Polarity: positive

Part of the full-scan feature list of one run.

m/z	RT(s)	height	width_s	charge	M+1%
142.992	864	3.5e1	18	-	-
480.450	864	3.4e1	7	-	-
141.987	865	6.4e1	11	-	-
746.576	865	5.5e1	7	-	-
426.409	865	3.2e1	10	-	-
616.480	865	3.8e1	8	-	-
445.321	865	3.4e1	9	-	-
474.416	865	2.9e1	6	-	-
410.353	866	6.6e1	9	-	-
377.327	866	4.1e1	7	-	-
556.442	866	3.7e1	5	-	-
659.524	866	3.5e1	4	-	-
703.552	866	3.4e1	10	-	-
475.414	866	3.7e1	7	-	-
834.612	866	3.4e1	3	-	-
401.295	866	3.1e1	4	-	-
482.407	867	9.2e1	5	-	-
490.437	867	4.1e1	9	-	-
158.962	867	3.7e1	8	-	-
149.953	867	5.1e1	12	-	-
379.307	867	3.4e1	9	-	-
747.574	867	3.0e1	9	-	-
125.971	867	2.9e1	3	-	-
496.428	868	6.4e1	9	-	-
450.410	868	5.9e1	22	-	-
408.367	868	5.8e1	15	-	-
153.953	868	3.1e1	17	-	-
439.402	868	3.5e1	3	-	-
427.381	869	4.6e1	9	-	-
502.439	869	2.9e1	4	-	-
186.981	869	7.8e1	12	-	-
443.336	869	3.3e1	4	-	-
522.495	869	3.1e1	7	-	-
529.445	870	5.4e1	4	-	-
462.414	870	3.6e1	5	-	-
144.986	870	3.4e1	6	-	-
411.350	870	3.4e1	7	-	-
483.419	870	3.1e1	3	-	-
174.959	870	3.1e1	4	-	-
427.391	870	3.7e1	5	-	-
